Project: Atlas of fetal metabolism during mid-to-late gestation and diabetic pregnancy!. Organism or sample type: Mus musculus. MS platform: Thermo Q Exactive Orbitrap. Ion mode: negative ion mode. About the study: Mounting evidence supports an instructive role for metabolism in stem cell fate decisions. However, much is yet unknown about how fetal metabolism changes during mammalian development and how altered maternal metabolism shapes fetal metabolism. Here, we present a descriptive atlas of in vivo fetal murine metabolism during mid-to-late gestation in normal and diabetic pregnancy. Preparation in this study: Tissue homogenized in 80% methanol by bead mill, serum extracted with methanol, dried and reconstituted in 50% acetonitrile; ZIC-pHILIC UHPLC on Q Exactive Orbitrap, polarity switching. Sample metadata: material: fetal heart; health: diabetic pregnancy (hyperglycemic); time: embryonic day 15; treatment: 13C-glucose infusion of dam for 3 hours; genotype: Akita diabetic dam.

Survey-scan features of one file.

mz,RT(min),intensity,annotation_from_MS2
885.5471,1.39,3.0e6,
834.5271,1.39,1.2e6,
883.5316,1.39,1.1e6,
747.5159,1.39,9.1e5,
857.5154,1.39,5.5e5,
810.5273,1.39,5.3e5,
773.5313,1.39,2.5e5,
697.2892,1.43,1.5e7,
77.4779,1.43,6.9e5,
722.5110,1.43,6.9e5,
746.5109,1.43,5.8e5,
762.5058,1.43,5.4e5,
764.5218,1.43,5.0e5,
469.2480,1.43,4.7e5,
678.2947,1.43,4.2e5,
738.5059,1.43,4.0e5,
892.5677,1.43,3.4e5,
894.5824,1.43,3.4e5,
788.5204,1.43,3.1e5,
681.2944,1.43,3.0e5,
806.4962,1.43,2.4e5,
485.2809,1.48,1.7e8,
547.2812,1.48,4.4e7,
339.1988,1.48,8.5e6,
653.2995,1.48,2.8e6,
842.5527,1.48,2.4e6,
818.5531,1.48,1.7e6,
866.5529,1.48,1.5e6,
283.3182,1.48,1.3e6,
311.2947,1.48,1.2e6,
868.5673,1.48,1.1e6,
844.5659,1.48,1.0e6,
870.5840,1.48,9.9e5,
293.1782,1.48,9.6e5,
792.5375,1.48,8.0e5,
313.0778,1.48,7.1e5,
336.3264,1.48,5.8e5,
846.5833,1.48,5.0e5,
816.5374,1.48,4.4e5,
840.5355,1.48,4.2e5,
121.3210,1.48,4.1e5,
335.1853,1.48,3.5e5,
353.1993,1.48,3.5e5,
484.9946,1.48,3.1e5,
486.4049,1.48,2.9e5,
326.1461,1.48,2.7e5,
337.2048,1.48,2.5e5,
283.2634,1.52,2.3e8,
311.1678,1.52,1.8e7,
325.1833,1.52,1.6e7,
297.1521,1.52,7.1e6,
281.2485,1.52,6.1e6,
357.3000,1.52,5.1e6,C21H41O4-
269.2481,1.52,3.3e6,
265.1474,1.52,2.2e6,
255.2776,1.52,2.1e6,
327.2316,1.52,1.7e6,
303.2324,1.52,1.4e6,
820.5685,1.52,1.4e6,
401.2895,1.52,1.3e6,
326.2689,1.52,8.7e5,
227.2394,1.52,8.6e5,
255.1832,1.52,8.3e5,
613.5393,1.52,6.6e5,
470.2558,1.52,6.0e5,
255.1764,1.52,5.4e5,
483.2742,1.52,5.3e5,
70.8159,1.52,5.2e5,
309.1736,1.52,5.0e5,
275.1679,1.52,5.0e5,
794.5522,1.52,4.9e5,
372.2743,1.52,4.5e5,
536.5026,1.52,4.4e5,
267.2323,1.52,4.1e5,
321.1728,1.52,3.9e5,
335.1518,1.52,3.7e5,
766.5359,1.52,3.6e5,
403.3057,1.52,3.2e5,
280.2638,1.57,4.4e8,
255.2322,1.57,2.7e8,
227.2008,1.57,1.4e8,
447.1330,1.57,9.0e6,
282.2794,1.57,8.3e6,
449.1489,1.57,4.8e6,
297.2427,1.57,4.8e6,
324.2532,1.57,2.8e6,
241.2165,1.57,2.7e6,
186.1123,1.57,2.3e6,
384.3109,1.57,2.2e6,
283.2131,1.57,1.6e6,
400.3054,1.57,1.6e6,
253.2167,1.57,1.5e6,
329.2685,1.57,1.5e6,
299.2584,1.57,1.4e6,
239.0589,1.57,1.4e6,
279.2327,1.57,1.1e6,
308.2950,1.57,1.1e6,
70.0660,1.57,1.0e6,
283.3111,1.57,9.8e5,
298.2379,1.57,9.0e5,
311.2221,1.57,8.0e5,
340.2479,1.57,7.9e5,
356.2796,1.57,7.9e5,
283.1362,1.57,5.8e5,
239.2007,1.57,5.5e5,
303.1988,1.57,5.3e5,
339.2279,1.57,4.9e5,
322.2378,1.57,4.7e5,
278.1958,1.57,4.7e5,
412.1882,1.57,4.3e5,
508.4712,1.57,4.1e5,
295.2267,1.57,3.9e5,
585.5081,1.57,3.8e5,
373.2587,1.57,3.4e5,
283.2280,1.57,3.0e5,
91.2437,1.57,2.9e5,
225.1851,1.57,2.7e5,
309.1526,1.57,2.6e5,
223.0273,1.57,2.5e5,
283.3265,1.57,2.5e5,
283.1979,1.57,2.4e5,
278.2483,1.61,6.5e7,
296.2586,1.61,4.2e7,
294.2429,1.61,1.6e7,
254.2482,1.61,1.0e7,
205.1586,1.61,5.2e6,
292.2274,1.61,5.2e6,
199.1691,1.61,5.0e6,
342.2638,1.61,4.2e6,
280.2143,1.61,3.4e6,
269.2116,1.61,3.2e6,
385.1776,1.61,2.6e6,
248.0794,1.61,2.6e6,
280.3109,1.61,2.3e6,
265.1074,1.61,2.3e6,
385.1646,1.61,2.1e6,
280.2764,1.61,1.6e6,
255.2732,1.61,1.3e6,
227.1642,1.61,1.2e6,
271.2271,1.61,1.2e6,
213.1849,1.61,1.1e6,
355.1671,1.61,9.1e5,
241.0713,1.61,7.2e5,
280.3871,1.61,6.7e5,
280.2891,1.61,6.4e5,
241.1802,1.61,5.8e5,
283.1914,1.61,4.9e5,
280.2238,1.61,4.9e5,
374.1993,1.61,4.8e5,
280.2339,1.61,4.4e5,
168.9880,1.61,4.1e5,
403.1880,1.61,3.3e5,
763.5580,1.61,3.3e5,
290.2117,1.61,3.3e5,
419.2573,1.61,3.3e5,
356.2433,1.61,3.3e5,
270.2071,1.61,3.1e5,
315.2171,1.61,3.1e5,
373.2948,1.61,3.0e5,
255.0871,1.61,2.9e5,
99.0800,1.61,2.8e5,
243.1959,1.61,2.5e5,
171.1377,1.66,5.0e6,
310.2379,1.66,4.8e6,
276.2326,1.66,3.6e6,
280.3161,1.66,3.1e6,
185.1535,1.66,1.7e6,
308.2224,1.66,1.5e6,
401.1592,1.66,1.2e6,
211.1327,1.66,8.2e5,
269.1393,1.66,7.7e5,
226.2166,1.66,6.6e5,
323.2691,1.66,5.8e5,
213.1484,1.66,5.3e5,
197.1534,1.66,4.2e5,
306.2062,1.66,4.2e5,
415.1387,1.66,3.9e5,
412.1752,1.66,3.7e5,
278.2003,1.66,3.6e5,
210.1489,1.66,3.5e5,
393.2765,1.66,3.4e5,
321.2540,1.66,3.4e5,
183.1377,1.66,3.3e5,
296.3160,1.66,2.9e5,
528.2708,1.66,2.7e5,
157.1220,1.70,2.1e7,
417.1542,1.70,6.2e6,
312.2536,1.70,3.6e6,
314.2693,1.70,2.9e6,
165.0395,1.70,2.3e6,
280.2080,1.70,1.3e6,
326.2327,1.70,1.0e6,
198.1852,1.70,7.6e5,
253.1441,1.70,7.6e5,
604.3232,1.70,6.2e5,
373.2332,1.70,4.8e5,
145.0492,1.70,4.7e5,
324.2172,1.70,4.5e5,
169.1220,1.70,4.3e5,
524.2761,1.70,3.9e5,
